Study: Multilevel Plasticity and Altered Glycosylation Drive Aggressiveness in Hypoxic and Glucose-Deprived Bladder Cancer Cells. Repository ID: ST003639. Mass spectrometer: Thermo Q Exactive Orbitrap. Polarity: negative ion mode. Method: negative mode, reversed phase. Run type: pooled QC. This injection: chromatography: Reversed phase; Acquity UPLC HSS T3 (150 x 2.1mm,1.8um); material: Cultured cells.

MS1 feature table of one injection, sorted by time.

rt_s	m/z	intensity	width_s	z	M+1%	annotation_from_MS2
713	134.894	1.1e7	33	-	-
715	265.149	4.9e6	24	-	-
715	353.201	1.2e6	13	1	19
715	297.154	6.4e5	26	-	-
721	325.185	8.6e6	18	1	20	C18H29O3S-
721	293.180	4.8e6	17	1	14
722	397.228	6.2e5	13	1	17
725	144.991	4.7e6	31	-	-
731	182.988	5.7e6	227	-	-
740	134.894	9.8e6	11	-	-
740	339.201	6.3e6	17	1	20
740	79.956	5.5e6	12	-	-
740	199.058	1.7e6	229	1	6
742	283.265	1.6e7	8	1	19
742	116.928	9.3e6	41	-	-
742	175.873	5.1e6	11	-	-
742	144.991	4.9e6	11	-	-
742	158.911	1.9e6	39	-	-
742	337.207	1.4e6	13	1	16
742	117.928	1.1e6	224	-	-
742	172.039	7.5e5	33	-	-
746	146.010	1.0e7	24	-	-
749	309.281	8.8e5	9	1	23
751	143.901	1.2e7	22	-	-
751	135.944	2.4e6	13	-	-
752	571.471	6.6e5	13	-	-
753	599.503	1.1e6	17	1	38
757	79.956	6.9e6	18	-	-
760	143.901	1.8e7	9	-	-
765	485.284	1.0e6	31	1	31
768	79.956	1.1e7	8	-	-
769	143.901	2.2e7	12	-	-
769	146.010	1.0e7	5	-	-
769	175.873	8.7e6	33	-	-
769	145.897	3.1e6	43	-	-
769	256.839	2.2e6	33	-	-
769	95.916	2.0e6	35	-	-
769	158.911	2.0e6	26	-	-
769	118.004	1.8e6	114	-	-
769	177.869	1.5e6	47	-	-
769	169.904	9.4e5	75	-	-
769	81.952	5.8e5	42	-	-
769	176.881	5.8e5	33	-	-
770	201.877	6.0e5	50	-	-
774	146.010	9.7e6	24	-	-
774	135.944	7.4e6	30	1	3
774	112.936	8.6e5	51	-	-
776	144.909	2.0e6	37	-	-
781	143.901	2.1e7	14	-	-
781	224.866	1.2e7	38	-	-
781	79.956	8.3e6	16	-	-
781	226.862	2.1e6	38	-	-
782	158.911	2.0e6	22	-	-
782	491.720	6.8e5	38	2	50
789	79.956	5.6e6	8	-	-
791	597.487	8.3e5	12	1	39
793	111.929	1.8e6	45	-	-
793	192.894	1.5e6	37	-	-
794	144.991	7.1e6	52	-	-
798	134.894	5.9e6	7	-	-
801	144.991	7.3e6	7	-	-
806	146.010	9.5e6	12	-	-
806	144.991	8.1e6	5	-	-
806	158.911	2.0e6	16	-	-
806	123.030	9.8e5	231	1	6
807	135.944	3.5e6	19	-	-
807	83.024	6.5e5	229	-	-
811	144.991	7.8e6	7	-	-
813	146.908	1.2e6	111	-	-
821	146.010	8.9e6	15	-	-
821	158.911	2.1e6	9	-	-
822	146.965	6.5e6	79	-	-
822	134.894	6.1e6	13	-	-
822	141.923	4.4e6	20	-	-
826	135.944	4.7e6	5	-	-
827	158.911	2.3e6	12	-	-
827	160.911	2.2e6	132	-	-
834	135.944	4.7e6	11	-	-
834	141.923	4.3e6	11	-	-
834	125.928	2.9e6	24	-	-
837	146.908	1.2e6	7	-	-
839	146.010	9.1e6	31	-	-
839	167.877	6.0e5	247	-	-
843	146.908	1.2e6	7	-	-
853	135.944	4.8e6	19	-	-
853	141.923	4.2e6	19	-	-
853	160.911	2.1e6	21	-	-
855	134.894	5.8e6	19	-	-
857	146.965	6.7e6	41	-	-
859	146.908	1.4e6	31	-	-
861	144.991	5.4e6	8	-	-
863	135.944	4.4e6	12	-	-
865	141.923	4.2e6	12	-	-
865	125.928	2.9e6	43	-	-
867	144.991	5.2e6	16	-	-
870	146.010	8.7e6	16	-	-
871	135.944	3.7e6	8	-	-
871	160.911	2.2e6	15	-	-
871	158.975	2.1e6	28	-	-
877	146.965	6.3e6	23	-	-
881	141.923	3.9e6	15	-	-
882	135.944	3.4e6	15	-	-
882	160.911	2.1e6	11	-	-
895	146.965	6.0e6	9	-	-
897	134.894	5.2e6	9	-	-
897	141.923	3.8e6	9	-	-
897	701.515	7.6e5	215	1	44
897	727.531	7.1e5	215	1	44
900	146.010	8.4e6	5	-	-
902	158.911	2.4e6	95	-	-
902	118.004	1.5e6	39	-	-
904	146.965	6.6e6	7	-	-
904	134.894	5.4e6	7	-	-
908	160.911	2.1e6	37	-	-
908	804.579	8.0e5	141	-	-
908	861.554	6.1e5	106	1	51	PI 36:2, C45H83O13P [M-H]-
909	465.306	6.9e5	31	1	32
913	146.965	9.9e6	7	-	-
913	134.894	9.4e6	7	-	-
913	141.923	3.9e6	7	-	-
913	125.928	2.7e6	13	-	-
917	116.928	8.1e6	183	-	-
917	115.920	4.7e6	227	-	-
917	158.975	3.0e6	17	-	-
917	125.928	2.8e6	13	-	-
917	135.944	2.6e6	11	-	-
917	139.006	1.8e6	130	-	-
917	154.036	8.7e5	141	1	5
917	124.991	7.3e5	182	-	-
920	146.965	1.2e7	15	-	-
920	169.834	6.0e5	20	-	-
921	134.894	1.1e7	13	-	-
928	146.010	7.7e6	8	-	-
928	144.991	3.6e6	9	-	-
928	118.004	1.4e6	4	-	-
928	885.553	8.2e5	174	1	54
930	112.985	6.1e7	5	1	2
930	248.961	2.3e7	4	-	-
930	146.908	1.4e7	4	-	-
930	148.906	6.1e6	4	-	-
930	129.975	5.7e6	5	-	-
930	114.935	5.0e6	4	-	-
930	116.934	2.7e6	4	-	-
931	174.956	1.3e8	6	1	4
931	158.978	3.2e7	5	1	2
931	242.944	3.1e7	5	1	4
931	288.937	1.3e7	4	1	13
931	372.903	1.0e7	5	1	6
931	123.901	1.0e7	5	-	-
931	440.890	1.0e7	4	1	6
931	146.961	8.9e6	6	1	2
931	508.878	6.1e6	4	1	9
931	155.874	5.4e6	5	-	-
931	125.899	5.2e6	5	-	-
931	356.925	4.5e6	4	1	16
931	178.880	4.2e6	5	-	-
931	159.979	3.7e6	5	1	13
931	570.849	3.5e6	4	-	-
931	157.872	3.3e6	5	-	-
931	424.913	3.2e6	4	1	21
931	178.949	2.9e6	5	-	-
931	130.983	2.6e6	5	1	13
931	109.051	2.5e6	9	-	-
931	272.960	2.5e6	4	-	-
931	638.836	2.2e6	4	-	-
931	455.866	2.1e6	5	-	-
931	486.884	2.1e6	4	-	-
931	492.901	2.0e6	4	-	-
931	180.879	1.7e6	5	-	-
931	554.871	1.7e6	4	-	-
931	418.896	1.4e6	5	-	-
931	127.897	1.4e6	5	-	-
931	622.859	1.3e6	4	-	-
931	523.853	1.3e6	4	-	-
931	182.068	1.2e6	9	-	-
931	244.965	1.0e6	4	-	-
931	342.765	9.5e5	4	-	-
931	706.824	9.2e5	4	-	-
931	592.839	8.7e5	6	-	-
931	159.869	8.3e5	5	-	-
931	136.062	8.0e5	9	-	-
931	175.951	7.9e5	6	-	-
931	118.965	7.8e5	6	-	-
931	203.906	7.7e5	5	-	-
931	439.888	7.7e5	4	-	-
931	186.929	7.7e5	4	-	-
931	246.937	7.1e5	5	-	-
931	591.842	7.0e5	4	-	-
931	254.917	6.2e5	4	-	-
931	310.794	6.2e5	5	-	-
933	304.915	2.2e7	5	1	6
933	189.931	1.6e7	6	1	2
933	319.891	1.0e7	5	-	-
933	145.941	1.0e7	6	1	3
933	257.920	4.8e6	6	1	4
933	96.959	3.5e6	7	-	-
933	502.861	3.3e6	5	-	-
933	387.878	3.2e6	5	-	-
933	303.913	3.0e6	5	-	-
933	143.107	2.7e6	11	1	9
